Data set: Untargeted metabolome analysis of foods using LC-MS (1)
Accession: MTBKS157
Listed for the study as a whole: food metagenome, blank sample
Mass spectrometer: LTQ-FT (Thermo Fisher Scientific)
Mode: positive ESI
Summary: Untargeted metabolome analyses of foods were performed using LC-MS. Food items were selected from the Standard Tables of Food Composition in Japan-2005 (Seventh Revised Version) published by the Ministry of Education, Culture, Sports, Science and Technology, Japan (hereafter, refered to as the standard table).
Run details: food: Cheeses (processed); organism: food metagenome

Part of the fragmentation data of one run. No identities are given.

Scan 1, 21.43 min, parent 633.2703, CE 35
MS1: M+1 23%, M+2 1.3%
487.2241 100
469.1735 73
615.3224 68
597.3295 24
451.1881 19
441.2117 14
374.1645 13
459.2472 11
243.1465 10
356.1122 9
260.2036 9
423.1309 8
371.2856 4
338.1912 3
440.5381 3
598.4019 3
579.3832 2
616.4932 2

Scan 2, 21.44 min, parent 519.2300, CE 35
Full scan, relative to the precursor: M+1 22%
354.2134 100
259.1308 72
501.1677 57
372.1944 53
277.0364 47
225.0165 38
483.2181 24
241.1477 12
326.0732 8
243.0802 6
465.4078 6
196.9775 5
147.9339 3
390.2060 2
455.2951 2

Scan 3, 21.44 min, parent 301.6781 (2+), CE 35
292.9568 100
471.3532 52
375.2214 11
284.1286 10
278.6524 10
269.9289 5
261.0424 5
132.0020 4
228.2589 4
472.4831 3
585.5370 2
243.8889 2
293.7957 2

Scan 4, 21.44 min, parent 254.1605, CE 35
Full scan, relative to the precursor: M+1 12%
195.1137 100
194.1939 54
237.1402 39
196.0970 33
238.1425 22
212.1855 3
220.2582 3

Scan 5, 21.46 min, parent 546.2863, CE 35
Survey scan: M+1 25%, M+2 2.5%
529.4052 100
399.3025 27
528.5047 26
417.2696 21
371.3320 15
269.1791 14
382.3431 14
286.2800 10
241.2108 9
381.2711 7
400.2694 6
530.3799 5
511.2620 4
527.4326 4
227.1521 3
487.4031 2
354.2490 2
340.1659 2

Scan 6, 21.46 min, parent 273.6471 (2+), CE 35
399.3052 100
264.6428 57
147.9597 19
286.1725 14
261.1589 8
130.0312 7
250.6998 6

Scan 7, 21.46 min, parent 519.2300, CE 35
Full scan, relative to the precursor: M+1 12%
354.1838 100
259.1230 69
501.2137 69
277.1730 56
372.1829 51
224.9623 24
483.1164 23
241.1361 12
197.0262 9
465.3083 6
390.1168 6
147.9904 5
487.5182 4
242.9802 4
387.0963 2
215.1612 2
325.9038 2
385.1513 2

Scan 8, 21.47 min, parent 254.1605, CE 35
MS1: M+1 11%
195.0979 100
194.1743 56
237.1249 41
196.1062 32
238.1378 18
220.1194 4
212.1830 4
221.1693 2

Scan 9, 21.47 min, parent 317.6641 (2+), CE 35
406.3490 100
229.0826 49
308.5380 46
309.2925 20
201.1163 18
299.6701 12
485.3922 9
294.6916 8
402.3029 8
311.5724 7
302.3972 6
389.0615 5
306.1180 5
488.0274 3
511.2018 3
234.9602 3
425.9267 2
209.9667 2
468.5002 2

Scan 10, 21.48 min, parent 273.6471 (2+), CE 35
399.3502 100
264.5676 55
147.9652 15
286.1654 12
129.9518 8
261.2461 7
250.6733 5

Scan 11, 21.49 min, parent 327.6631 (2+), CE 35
318.7014 100
309.9199 8
419.3546 4
490.3573 2
319.3160 2
218.1267 2

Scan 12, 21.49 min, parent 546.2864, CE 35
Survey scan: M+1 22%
529.3683 100
530.4096 26
399.3317 21
417.4182 17
528.3519 15
382.3239 12
371.3469 12
269.2234 11
286.2873 9
400.3403 8
241.1912 5
381.2576 4
383.3429 4
511.3589 3
487.4764 3
372.3076 3
418.3694 3
428.3235 2
270.1219 2

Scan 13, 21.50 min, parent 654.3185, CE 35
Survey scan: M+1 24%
636.4465 100
508.3568 22
490.2616 14
419.1516 7
436.9595 5
480.2772 4
619.4293 4
395.2853 3
355.2469 3
462.3587 3
637.4920 3
525.1793 2

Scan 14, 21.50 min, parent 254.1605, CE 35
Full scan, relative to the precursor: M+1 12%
195.0967 100
194.1657 56
237.1177 40
196.0775 34
238.2031 18
212.1166 4
220.1306 4

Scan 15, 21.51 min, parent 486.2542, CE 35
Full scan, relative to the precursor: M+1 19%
373.2952 100
258.1553 88
259.1765 68
276.1294 50
398.7719 25
468.1942 22
240.9858 14
339.1129 12
210.9318 10
477.3291 7
226.0385 7
469.3268 6
356.2882 5
383.3842 4
183.1312 4
451.3313 3
474.8057 3
357.3422 3
459.3895 2

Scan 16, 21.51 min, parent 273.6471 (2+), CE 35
399.2816 100
264.5893 57
148.0435 16
286.1982 12
130.0186 8
261.1028 8
250.5686 5
255.6187 2

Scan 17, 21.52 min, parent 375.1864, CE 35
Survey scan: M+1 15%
228.0614 100
358.1971 71
357.1558 25
340.0939 18
262.1351 12
211.0441 10
183.0979 2

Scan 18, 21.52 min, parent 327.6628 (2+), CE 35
318.7324 100
309.9667 9
419.2167 4
490.2417 2

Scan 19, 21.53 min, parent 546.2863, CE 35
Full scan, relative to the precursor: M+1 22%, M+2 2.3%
529.3741 100
530.4337 38
399.3625 31
382.3685 18
417.4562 17
286.2303 16
269.0742 15
371.3625 15
528.3876 14
400.3477 7
241.2084 7
418.3910 6
372.3404 5
511.4232 5
428.2523 5
287.2289 5
381.2196 5
157.0822 4
531.4544 4
270.1168 3
487.2705 3
347.2508 3
383.3574 2
198.9522 2
242.2401 2

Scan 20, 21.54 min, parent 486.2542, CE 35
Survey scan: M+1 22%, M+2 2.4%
373.2150 100
258.1702 93
259.1791 61
398.9821 46
276.1955 38
241.0365 21
468.2339 17
339.2655 14
211.0354 9
226.1620 8
469.2971 7
321.3253 6
357.1826 5
476.9711 5
356.2260 3
355.3823 2

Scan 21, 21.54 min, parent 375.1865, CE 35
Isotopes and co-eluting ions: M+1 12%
228.0301 100
358.1455 52
357.4223 23
340.2648 23
262.1550 12
211.0410 10
330.0015 2
312.2063 2

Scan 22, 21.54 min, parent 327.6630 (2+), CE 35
318.6961 100
310.1028 8
419.4543 4
490.3324 3

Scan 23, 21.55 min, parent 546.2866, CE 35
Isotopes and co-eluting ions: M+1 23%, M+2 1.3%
529.3685 100
530.4834 33
528.5219 33
417.3375 26
399.3010 23
371.3808 18
269.0997 14
382.3980 14
400.3506 12
286.2163 12
241.1729 9
511.3051 5
270.0447 4
418.4418 4
227.1701 3
428.1477 3
383.3968 3
372.4241 2
354.0545 2
287.3110 2
441.5039 2

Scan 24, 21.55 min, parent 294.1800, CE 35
276.1378 100
128.9924 55
277.2513 44
231.1648 5
259.2325 3
147.0867 3

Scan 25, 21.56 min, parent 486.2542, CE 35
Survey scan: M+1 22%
373.2247 100
258.1247 78
259.0718 52
276.1703 38
398.7365 18
468.2888 17
241.0687 14
339.1931 11
211.0673 9
399.4434 7
321.3062 6
469.3300 6
477.1360 5
226.1294 5
240.2313 3
356.3648 3
440.2929 2
383.2672 2
212.8955 2
223.1338 2

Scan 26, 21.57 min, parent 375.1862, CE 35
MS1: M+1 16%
228.0376 100
358.2705 55
357.3626 21
340.0785 12
211.0208 8
262.0418 7
147.1159 5
366.0782 3
287.8457 3
341.0808 3

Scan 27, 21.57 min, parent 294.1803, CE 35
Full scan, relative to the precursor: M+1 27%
276.1384 100
129.0056 62
277.1703 51
231.1483 3
83.8709 3
146.9907 3
249.2575 2

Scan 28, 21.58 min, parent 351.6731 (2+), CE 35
488.3396 100
214.9895 47
244.7171 33
187.0581 11
343.0745 3
334.7957 3
329.1294 3
403.6321 2

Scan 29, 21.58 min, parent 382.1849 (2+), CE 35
535.4333 100
373.2326 52
616.4764 30
229.0573 27
201.1532 23
374.1177 9
364.2575 6
340.0490 6
536.4057 6
547.4200 5
406.3505 5
369.8047 5
148.0051 4
596.3117 4
359.4044 4
279.0985 4
312.1199 3
485.2278 3
358.3477 3
517.4580 3
617.5881 2
366.6845 2
389.2224 2
410.5788 2
599.4926 2

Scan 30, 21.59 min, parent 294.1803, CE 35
276.1946 100
128.9863 70
277.3137 47
231.1483 7
147.1149 5
259.1411 3
119.9269 2
166.0572 2
286.3154 2
258.1861 2
